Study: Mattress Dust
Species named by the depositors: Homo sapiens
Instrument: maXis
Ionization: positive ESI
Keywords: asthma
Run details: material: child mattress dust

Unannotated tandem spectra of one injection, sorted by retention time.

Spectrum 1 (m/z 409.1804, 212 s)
peak_mz	Int.
407.1859	100
349.1800	44
409.1849	15
350.1833	10

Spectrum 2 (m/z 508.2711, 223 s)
peak_mz	Int.
508.2701	100
506.2545	6

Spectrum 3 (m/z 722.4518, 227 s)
peak_mz	Int.
722.4517	100
528.3347	18
484.3079	15
572.3618	15
440.2827	11
396.2529	8
616.3857	7
485.3126	6
529.3457	6
334.2202	5
352.2325	5
290.1903	4
378.2423	4
246.1672	3
397.2711	3
573.3693	3
617.3970	3
618.4002	2
441.2896	2
158.1151	2

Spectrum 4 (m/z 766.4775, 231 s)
peak_mz	Int.
766.4788	100
528.3331	14
484.3102	14
572.3629	13
440.2827	11
616.3825	9
396.2564	9
573.3633	7
660.4124	6
485.3129	5
246.1689	5
290.1942	4
617.3833	4
378.2513	4
334.2203	4
114.0919	4
441.2913	3
529.3417	3
422.2719	3
202.1434	3

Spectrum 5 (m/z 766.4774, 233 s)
peak_mz	Int.
766.4778	100
484.3072	17
528.3347	13
572.3667	12
616.3900	11
290.1939	7
529.3385	6
440.2827	5
334.2185	5
396.2596	5
441.2794	4
617.3936	3

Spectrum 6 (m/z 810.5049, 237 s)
peak_mz	Int.
810.5037	100
572.3596	17
484.3108	12
528.3358	12
616.3821	10
617.3975	9
660.4182	8
440.2819	6
529.3318	5
246.1691	5
334.2228	4
290.1951	4
378.2437	4
573.3685	4
441.2885	3
574.3677	3
396.2585	3
485.3100	3
618.4227	2

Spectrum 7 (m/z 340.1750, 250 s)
peak_mz	Int.
338.1699	100
340.1755	100
337.6630	70
277.0923	64
233.0715	60
252.0771	50
133.0800	49

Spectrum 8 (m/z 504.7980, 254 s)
peak_mz	Int.
504.7993	100
385.7265	70
407.7339	50
341.6990	49
364.2140	39
363.7127	39
429.7529	30
451.7589	28
220.1529	27
481.2625	27
430.2523	27
342.2018	25
305.1494	24
246.1632	23
437.2275	21
349.1811	21
422.2736	21
319.6866	20
386.2268	20
114.0893	19
396.2674	19
484.3081	19
261.1277	19
352.2271	18
290.1876	18
440.2773	18
378.2439	17
408.2413	17
386.7310	16
466.3024	15
133.0837	15
348.1884	15
335.2215	15
393.2060	14

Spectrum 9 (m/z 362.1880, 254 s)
peak_mz	Int.
362.1888	100
196.1318	79
227.0574	44
360.1942	30
214.1437	27
245.0676	24
301.0929	23
319.1098	18
277.0896	17
177.1115	17
337.6654	17

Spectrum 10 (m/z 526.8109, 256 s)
peak_mz	Int.
526.8123	100
385.7253	42
407.7401	26
393.2076	21
429.7515	21
364.2121	20
363.7096	19
386.2284	19
408.2372	17
334.2161	17
378.2483	15
305.1530	15
341.7023	15
437.2336	14
349.1810	13
422.2762	13
290.1912	13
451.7633	12
440.2844	11
261.1266	10
481.2598	10
319.6831	10
430.2528	9
438.2326	9
220.1527	9
524.2661	8
525.2863	8
506.2894	8
466.3007	8
264.1758	7
311.6945	7
342.1978	7
320.1921	7
364.7185	6
484.3069	6
468.3100	6

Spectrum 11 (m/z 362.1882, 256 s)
peak_mz	Int.
196.1292	100
114.0902	89
214.1424	79
207.0596	50

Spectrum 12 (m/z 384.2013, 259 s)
peak_mz	Int.
384.2015	100
177.1104	13
133.0861	13
382.1956	9
102.0903	8

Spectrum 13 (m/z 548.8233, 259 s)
peak_mz	Int.
548.8230	100
429.7521	35
385.7253	35
407.7396	34
363.7121	27
451.7663	24
430.2535	18
481.2560	18
349.1784	17
386.2264	16
437.2362	15
408.2383	15
364.2134	13
393.2056	12
378.2510	12
452.2615	12
305.1537	11
473.7770	10
506.2909	9
408.7447	9
525.2869	9
510.3300	9
290.1874	8
308.2030	8
528.3356	8
386.7281	8
341.6984	8
334.2144	8
422.2683	7
342.2068	7
246.1692	7
526.2935	7
482.2590	6
466.3001	6
430.7566	6
133.0847	6

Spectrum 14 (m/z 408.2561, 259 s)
peak_mz	Int.
214.1409	100
196.1307	70
197.1300	11
168.1380	8
406.2460	7
215.1445	6
292.1808	6
152.1092	6
124.1113	5
405.2456	5
390.2469	5

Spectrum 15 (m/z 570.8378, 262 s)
peak_mz	Int.
570.8378	100
429.7509	58
407.7402	48
430.2516	28
385.7246	28
451.7645	27
408.2425	26
200.1257	23
349.1826	23
481.2592	21
437.2344	21
473.7758	21
550.3215	17
393.2091	16
525.2849	16
378.2466	15
452.2665	14
474.2806	13
495.7854	13
290.1973	13
305.1549	13
363.7134	12
364.2155	12
569.3054	11
386.2259	11
334.2257	11
510.3236	10
220.1530	10
422.2728	10
506.2895	10
176.1266	8
394.2097	8
528.3306	8
132.0994	8
182.1167	8
482.2639	8

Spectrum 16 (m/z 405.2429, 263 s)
peak_mz	Int.
405.2439	100
403.2074	15
233.0669	7
214.1442	6
177.1104	4
196.0825	4
196.1313	4
133.0859	4
189.0438	4
144.0731	3
277.0971	3
221.1387	3
381.6931	3
271.1347	3
166.0894	3
375.1987	3
403.7117	2

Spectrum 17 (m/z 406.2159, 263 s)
peak_mz	Int.
406.2149	100
214.1404	13
196.1313	9
403.7118	9
233.0688	8
404.2029	7
196.0837	6
261.1245	5
144.0760	5
227.0545	5
145.0132	5

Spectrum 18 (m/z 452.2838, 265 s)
peak_mz	Int.
214.1417	100
196.1316	65
197.1360	11
215.1449	11
434.2770	9
152.1023	6
216.1480	6
282.1893	6
258.1670	5
124.1110	5
240.1573	4
168.1357	4

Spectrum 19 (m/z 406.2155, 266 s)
peak_mz	Int.
233.0715	100

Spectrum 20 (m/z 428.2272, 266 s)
peak_mz	Int.
428.2279	100
133.0864	8
425.7183	7
177.1075	5
178.1157	5
425.2173	4
251.0761	3
144.0767	3

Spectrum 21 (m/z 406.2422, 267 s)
peak_mz	Int.
406.2455	100
177.1111	15

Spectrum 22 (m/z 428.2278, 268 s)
peak_mz	Int.
428.2269	100
425.2293	7
425.7282	6

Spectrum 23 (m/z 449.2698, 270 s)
peak_mz	Int.
449.2693	100
447.2395	11
447.7344	11
144.0746	6
177.1115	4
214.1377	4
178.1177	3
196.1291	3
277.0938	2
321.1202	2
188.0997	2

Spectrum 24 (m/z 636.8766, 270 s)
peak_mz	Int.
636.8777	100
473.7791	40
451.7623	27
429.7514	27
495.7891	23
474.2802	23
481.2577	15
539.8242	14
334.2118	14
393.2007	14
525.2836	14
430.2496	13
452.2670	12
496.2962	12
569.3110	11
437.2381	11
540.3234	11
518.3082	11
517.8026	9
396.2574	9
452.7699	8
349.1805	7
378.2491	7
305.1542	7
616.3823	7
386.2262	7
408.2363	7
220.1562	7
613.3456	6
572.3622	6
510.3220	6
528.3426	6
379.2422	6
554.3417	6
290.1919	6
407.7511	6

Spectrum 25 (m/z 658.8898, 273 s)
peak_mz	Int.
658.8898	100
495.7901	46
473.7794	37
451.7684	36
517.8073	26
539.8185	25
474.2794	18
496.2960	16
525.2836	16
518.3043	14
594.3367	13
452.2636	13
569.3153	13
200.1246	12
220.1557	12
437.2302	11
393.2068	11
638.3619	11
430.7551	10
429.7508	10
481.2582	10
114.0903	9
540.3124	9
474.7740	8
613.3372	8
133.0820	8
466.3044	8
452.7694	7
430.2540	7
554.3533	7
186.1462	7
333.7061	6
378.2422	6
510.3224	6
657.3703	6
407.7394	6

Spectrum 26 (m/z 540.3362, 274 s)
peak_mz	Int.
214.1414	100
196.1306	53
215.1443	16
522.3251	9
240.1587	9
370.2429	8
197.1346	5
124.1155	5
537.2753	4
390.2389	4
523.3317	3
538.2739	3
168.1373	3
258.1634	3

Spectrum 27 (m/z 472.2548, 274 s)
peak_mz	Int.
472.2544	100
133.0855	8
221.1356	4
189.0392	4
469.2459	4

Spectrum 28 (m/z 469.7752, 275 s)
peak_mz	Int.
133.0861	100
177.1099	59
166.0864	45
277.0922	44
144.0769	39
447.2258	33

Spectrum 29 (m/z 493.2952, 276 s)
peak_mz	Int.
493.2957	100
491.2654	9
177.1102	7
491.7560	4
133.0850	3
166.0901	2
144.0719	2
188.0952	2
233.0680	2
214.1451	2

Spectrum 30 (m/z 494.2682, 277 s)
peak_mz	Int.
494.2694	100
491.2543	9
133.0855	9
144.0740	8
240.1094	7
277.0944	6
177.1115	5
492.2706	4
233.0671	4
491.7557	3
166.0873	3
251.0769	3
